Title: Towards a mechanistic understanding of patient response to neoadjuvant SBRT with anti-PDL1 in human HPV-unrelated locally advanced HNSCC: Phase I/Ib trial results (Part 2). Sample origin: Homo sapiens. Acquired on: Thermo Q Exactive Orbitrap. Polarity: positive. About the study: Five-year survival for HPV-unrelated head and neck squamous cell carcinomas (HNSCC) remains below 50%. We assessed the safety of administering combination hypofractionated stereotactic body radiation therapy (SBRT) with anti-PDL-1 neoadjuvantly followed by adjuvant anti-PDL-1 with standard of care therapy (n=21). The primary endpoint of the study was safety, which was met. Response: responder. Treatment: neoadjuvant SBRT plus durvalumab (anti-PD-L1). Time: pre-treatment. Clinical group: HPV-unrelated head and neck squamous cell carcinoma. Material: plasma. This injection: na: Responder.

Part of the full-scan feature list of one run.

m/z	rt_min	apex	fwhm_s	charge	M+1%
315.079	1.87	5.9e6	1	1	16
316.248	1.87	3.1e6	1	1	17
524.370	1.87	2.8e6	6	1	28
90.507	1.87	7.4e5	3	-	-
360.137	1.87	6.8e5	1	1	18
332.106	1.87	6.3e5	1	-	-
84.057	1.88	8.7e5	4	-	-
114.073	1.88	7.7e5	7	1	7
255.112	1.88	9.5e6	2	1	14
91.006	1.88	7.8e5	3	-	-
194.096	1.88	6.0e5	2	1	15
253.097	1.89	3.7e7	2	1	16
505.186	1.89	5.2e6	2	1	35
210.091	1.89	3.9e6	2	1	13
180.080	1.89	3.3e6	2	1	13
254.081	1.89	2.9e6	2	1	15
275.078	1.89	1.2e6	2	1	17
236.070	1.89	9.3e5	2	1	16
507.203	1.89	7.6e5	2	1	31
298.154	1.89	7.5e5	2	1	23
527.168	1.89	5.5e5	2	1	41
196.537	1.89	5.9e5	2	-	-
241.227	1.90	2.1e6	2	1	14
643.379	1.90	1.1e6	2	1	36
626.353	1.90	9.3e5	2	1	34
144.982	1.91	2.6e8	6	1	4
83.060	1.91	1.3e8	10	1	5
496.339	1.91	4.4e7	3	1	26
274.273	1.91	6.7e6	2	1	16
342.263	1.91	1.2e6	2	1	27
297.645	1.91	1.1e6	3	2	34
97.076	1.91	1.1e6	8	-	-
297.146	1.91	7.8e5	2	-	-
230.247	1.91	7.4e5	2	1	13
147.977	1.91	7.1e5	6	1	8
317.659	1.91	6.2e5	3	2	43
101.071	1.91	5.3e5	10	-	-
761.588	1.91	4.9e5	7	1	27
290.268	1.91	4.5e5	2	-	-
301.284	1.91	4.1e5	1	1	16
302.214	1.91	4.1e5	1	-	-
103.955	1.91	9.7e6	6	1	2
145.979	1.91	1.6e6	4	-	-
518.321	1.91	1.2e6	3	1	28
183.078	1.91	6.9e5	2	-	-
783.572	1.91	4.9e5	6	1	28
158.998	1.91	4.0e5	5	-	-
786.600	1.92	9.3e5	7	1	48
344.279	1.93	5.6e5	2	-	-
226.180	1.93	4.6e5	2	-	-
370.295	1.95	4.0e5	1	1	28
237.102	1.96	1.3e8	1	1	16
473.196	1.96	1.4e7	1	1	34
259.084	1.96	5.5e6	1	1	16
495.178	1.96	5.1e6	1	1	29
522.354	1.96	4.2e6	2	1	29
194.096	1.96	2.0e6	1	1	16
760.584	1.96	9.6e5	7	-	-
282.159	1.96	8.9e5	1	1	23
84.057	1.96	7.8e5	3	-	-
188.540	1.96	7.0e5	2	-	-
300.110	1.96	5.8e5	2	-	-
192.080	1.96	5.4e5	1	1	11
304.299	1.99	4.0e5	2	1	21
782.568	2.00	1.1e6	3	-	-
144.982	2.30	1.3e8	13	1	4
103.955	2.30	5.0e6	13	-	-
105.953	2.30	2.1e6	13	1	3
145.979	2.30	8.8e5	13	-	-
147.977	2.30	4.2e5	13	1	7
338.341	2.49	6.3e5	3	1	24
103.955	3.42	4.0e5	32	-	-
144.982	3.74	1.7e7	3	1	4
105.042	3.74	1.4e6	5	1	4
103.955	3.74	6.0e5	2	1	2
102.128	3.74	5.9e5	3	1	5
80.948	3.74	5.3e5	5	-	-
90.977	3.75	4.6e5	3	1	1
123.040	3.78	8.5e5	5	-	-
81.520	3.78	8.5e5	1	-	-
95.044	3.78	5.2e5	2	-	-
151.035	3.78	5.1e5	3	-	-
114.017	3.79	1.0e7	4	-	-
102.034	3.79	8.7e6	3	-	-
89.507	3.79	7.2e6	1	-	-
109.522	3.79	6.6e6	17	-	-
223.988	3.79	6.3e6	8	1	3
115.015	3.79	5.5e6	3	-	-
94.045	3.79	3.7e6	2	-	-
116.015	3.79	3.5e6	3	-	-
122.547	3.79	2.5e6	2	-	-
213.011	3.79	2.1e6	4	1	7
103.507	3.79	1.7e6	5	-	-
167.013	3.79	1.5e6	5	-	-
104.507	3.79	1.1e6	4	-	-
111.039	3.79	8.0e5	4	-	-
217.007	3.79	7.9e5	4	-	-
102.535	3.79	7.5e5	3	-	-
90.526	3.79	6.7e5	4	-	-
114.519	3.79	6.6e5	4	-	-
115.516	3.79	4.4e5	4	-	-
164.067	3.79	4.3e5	5	-	-
171.985	3.79	2.0e6	5	1	5
139.018	3.79	1.6e6	5	-	-
296.146	3.79	7.8e5	3	2	30
205.017	3.80	8.0e6	4	1	6
130.522	3.80	3.6e6	5	-	-
102.509	3.80	3.2e6	4	-	-
163.990	3.80	3.1e6	3	-	-
496.339	3.80	2.5e6	3	1	28
192.976	3.80	2.4e6	14	-	-
93.504	3.80	2.3e6	3	-	-
149.988	3.80	1.5e6	14	-	-
140.951	3.80	1.5e6	16	-	-
182.947	3.80	1.4e6	5	1	8
94.502	3.80	1.4e6	4	-	-
162.984	3.80	1.3e6	10	-	-
116.524	3.80	1.3e6	3	-	-
124.956	3.80	1.3e6	18	-	-
782.569	3.80	1.2e6	4	1	54
95.502	3.80	1.1e6	4	-	-
520.339	3.80	1.1e6	4	1	36
221.977	3.80	8.3e5	5	-	-
760.584	3.80	8.3e5	4	-	-
786.600	3.80	8.2e5	4	-	-
165.983	3.80	8.1e5	20	-	-
185.007	3.80	8.1e5	11	-	-
524.370	3.80	7.7e5	4	1	28
136.062	3.80	7.5e5	5	-	-
237.019	3.80	6.7e5	14	-	-
175.980	3.80	6.3e5	5	-	-
287.632	3.80	6.2e5	3	-	-
99.014	3.80	6.1e5	2	-	-
418.747	3.80	5.5e5	4	2	40
224.988	3.80	5.2e5	7	-	-
203.022	3.80	4.6e5	3	-	-
97.991	3.80	4.6e5	12	-	-
420.763	3.80	4.4e5	2	-	-
91.006	3.81	4.8e6	2	-	-
132.531	3.82	1.0e7	9	-	-
132.035	3.82	3.0e6	9	-	-
99.512	3.82	2.3e6	2	-	-
108.023	3.82	1.5e6	5	-	-
133.033	3.82	9.3e5	10	-	-
97.076	3.82	9.0e5	10	-	-
522.355	3.82	9.0e5	4	-	-
132.032	3.82	8.0e5	4	-	-
68.993	3.82	7.6e5	3	-	-
164.981	3.82	6.0e5	7	-	-
125.529	3.82	5.2e5	19	-	-
108.067	3.82	5.1e5	5	-	-
83.060	3.83	1.1e8	14	1	5
111.020	3.83	9.8e7	15	-	-
112.018	3.83	3.9e7	15	-	-
131.533	3.83	2.8e7	10	-	-
181.014	3.83	1.4e7	12	1	6
84.081	3.83	1.3e7	15	1	6
90.507	3.83	6.8e6	9	-	-
346.009	3.83	6.3e6	11	1	11
113.017	3.83	5.6e6	15	-	-
190.979	3.83	4.3e6	14	1	5
215.983	3.83	3.2e6	9	-	-
209.013	3.83	3.1e6	7	-	-
112.519	3.83	3.0e6	14	-	-
226.012	3.83	3.0e6	15	-	-
195.993	3.83	2.9e6	22	-	-
194.975	3.83	1.6e6	13	1	6
228.007	3.83	1.3e6	14	-	-
178.991	3.83	1.2e6	20	-	-
150.996	3.83	1.2e6	22	-	-
112.518	3.83	9.2e5	10	-	-
119.014	3.83	7.7e5	10	-	-
525.008	3.83	7.1e5	5	1	33
481.981	3.83	6.6e5	4	1	22
209.018	3.83	6.5e5	4	-	-
101.071	3.83	5.7e5	12	-	-
120.025	3.83	5.2e5	4	-	-
134.530	3.83	4.7e5	5	-	-
217.979	3.83	2.2e6	11	-	-
133.530	3.83	1.4e6	8	-	-
489.958	3.83	4.2e5	10	-	-
98.961	3.84	9.5e5	4	-	-
484.979	3.84	7.7e5	8	1	32
219.976	3.84	7.5e5	11	-	-
165.991	3.84	7.2e5	7	-	-
70.492	3.84	6.4e5	3	-	-
117.028	3.84	4.4e5	4	-	-
166.980	3.84	4.3e5	10	-	-
124.087	3.84	4.2e5	12	-	-
208.015	3.84	8.7e6	6	-	-
166.988	3.84	1.2e6	6	-	-
192.022	3.84	5.2e5	14	-	-
139.988	3.85	3.5e7	14	1	4
140.986	3.85	1.9e7	11	1	4
183.010	3.85	5.1e6	12	-	-
143.981	3.85	1.7e6	12	-	-
172.975	3.85	1.3e6	11	-	-
182.012	3.85	1.2e6	10	-	-
227.010	3.85	2.9e6	13	-	-
174.957	3.85	2.6e6	11	-	-
198.017	3.85	2.4e6	13	-	-
200.012	3.85	1.2e6	13	-	-
349.007	3.85	7.4e5	26	-	-
70.492	3.85	5.1e5	2	-	-
334.911	3.85	4.7e5	11	-	-
118.527	3.86	4.6e5	9	-	-
116.962	3.87	2.0e6	3	-	-
111.519	3.87	1.1e8	11	1	0
100.011	3.87	1.5e7	16	-	-
91.006	3.87	9.9e6	10	-	-
112.020	3.87	8.6e6	11	-	-
91.504	3.87	2.4e6	5	-	-
68.993	3.87	7.2e5	3	-	-
88.509	3.88	7.4e5	6	-	-
98.961	3.88	9.4e5	5	-	-
100.513	3.88	9.0e5	13	-	-
70.492	3.88	5.2e5	7	-	-
157.988	3.89	2.7e7	16	1	4
199.015	3.89	1.7e7	12	1	6
216.981	3.89	8.2e6	10	1	3
175.954	3.89	3.5e6	10	1	2
176.953	3.89	1.1e6	11	-	-
285.908	3.89	7.5e5	9	-	-
284.910	3.89	4.6e5	8	-	-
178.949	3.89	4.5e5	13	-	-
89.507	3.90	1.9e7	7	-	-
140.995	3.90	1.1e6	20	-	-
126.972	3.90	8.9e5	8	-	-
201.975	3.90	8.7e5	7	-	-
97.969	3.90	8.0e5	7	-	-
199.975	3.90	7.3e5	6	-	-
188.978	3.90	5.2e5	17	-	-
202.973	3.90	5.0e5	5	-	-
321.884	3.92	9.1e5	8	-	-
115.964	3.93	3.0e6	26	-	-
486.960	3.93	7.9e5	9	1	19
110.020	3.93	2.2e8	11	-	-
154.990	3.93	1.2e8	11	1	2
182.985	3.93	5.1e7	11	-	-
89.507	3.93	2.8e7	8	-	-
185.983	3.93	1.9e7	16	1	4
110.522	3.93	1.7e7	6	-	-
196.017	3.93	1.7e7	9	1	5
172.956	3.93	1.6e7	10	1	3
109.022	3.93	1.3e7	11	-	-
138.995	3.93	1.1e7	10	1	4
184.985	3.93	1.0e7	18	-	-
130.533	3.93	7.9e6	1	-	-
158.986	3.93	7.5e6	16	1	4
90.507	3.93	5.4e6	8	-	-
167.998	3.93	5.3e6	22	-	-
186.981	3.93	3.9e6	18	-	-
180.990	3.93	2.9e6	11	1	5
141.993	3.93	2.3e6	16	-	-
282.910	3.93	2.3e6	6	1	13
180.022	3.93	1.9e6	8	-	-
90.008	3.93	1.7e6	3	-	-
88.509	3.93	1.6e6	3	-	-
181.988	3.93	1.6e6	13	-	-
68.993	3.93	1.4e6	7	-	-
97.969	3.93	1.4e6	9	-	-
116.524	3.93	1.3e6	15	-	-
199.029	3.93	1.1e6	18	-	-
111.968	3.93	1.0e6	4	-	-
170.961	3.93	9.6e5	9	-	-
194.021	3.93	9.2e5	10	1	8
109.524	3.93	8.7e5	8	-	-
89.008	3.93	7.4e5	17	-	-
330.915	3.93	7.1e5	13	-	-
182.022	3.93	6.4e5	14	-	-
131.035	3.93	6.2e5	1	-	-
117.028	3.93	6.1e5	3	-	-
320.886	3.93	5.1e5	9	-	-
142.991	3.93	4.7e5	11	-	-
96.961	3.93	4.7e5	5	-	-
157.006	3.93	4.7e5	8	-	-
212.986	3.93	4.6e5	14	-	-
213.983	3.94	1.2e7	10	1	5
224.011	3.94	5.2e6	10	1	8
111.521	3.94	4.1e6	10	-	-
331.913	3.94	1.6e6	9	-	-
131.929	3.94	8.9e5	9	-	-
211.987	3.94	7.0e5	10	-	-
137.000	3.94	6.6e5	9	-	-
183.985	3.94	4.8e5	10	-	-
195.020	3.94	4.3e5	18	-	-
90.007	3.95	5.0e5	7	-	-
152.995	3.96	7.7e6	10	1	4
328.915	3.96	2.0e6	9	1	14
77.999	3.96	8.4e5	11	-	-
98.961	3.96	6.7e5	2	-	-
99.012	3.96	5.5e5	10	-	-
98.512	3.96	3.4e7	12	1	0
113.963	3.96	2.2e7	11	1	2
141.959	3.96	5.5e6	11	1	3
155.993	3.96	4.0e6	9	-	-
153.993	3.96	2.8e6	18	-	-
97.514	3.96	2.2e6	11	-	-
183.989	3.96	2.0e6	9	-	-
110.519	3.96	1.8e6	6	-	-
90.008	3.96	1.3e6	7	-	-
155.987	3.96	5.9e5	10	-	-
200.995	3.96	5.9e5	13	-	-
117.028	3.96	5.7e5	2	-	-
179.014	3.96	4.7e5	13	-	-
99.014	3.97	1.9e6	11	-	-
91.506	3.97	1.1e6	2	-	-
318.886	3.97	9.1e5	9	-	-
88.509	3.97	1.2e6	3	-	-
98.014	3.97	9.7e5	19	-	-
168.998	3.97	5.2e5	20	-	-
171.959	3.97	4.6e5	13	-	-
290.886	3.97	4.4e5	13	-	-
287.888	3.98	6.5e5	10	-	-
110.522	3.99	1.3e7	5	-	-
114.964	3.99	4.2e5	8	-	-
112.967	4.00	6.7e5	13	-	-
84.064	4.00	3.3e6	9	-	-
117.028	4.00	5.1e5	3	-	-
137.987	4.04	4.3e6	17	-	-
169.977	4.04	1.9e6	19	-	-
171.034	4.04	7.2e5	20	-	-
252.070	4.04	4.0e5	12	-	-
96.961	4.04	4.0e5	4	-	-
90.507	4.07	3.1e6	5	-	-
227.982	4.07	1.2e6	15	1	5
91.505	4.07	9.5e5	5	-	-
166.991	4.07	7.3e5	14	-	-
242.034	4.07	6.9e5	20	-	-
201.008	4.07	6.0e5	23	-	-
84.057	4.07	4.0e5	3	-	-
199.988	4.07	4.0e6	16	1	4
128.951	4.07	3.6e6	21	-	-
171.993	4.07	1.6e6	21	1	4
111.984	4.07	1.4e6	21	-	-
186.956	4.07	1.2e6	23	-	-
143.040	4.10	1.9e6	26	-	-
162.998	4.10	1.2e6	20	-	-
190.993	4.10	1.1e6	18	-	-
90.507	4.17	1.5e6	8	-	-
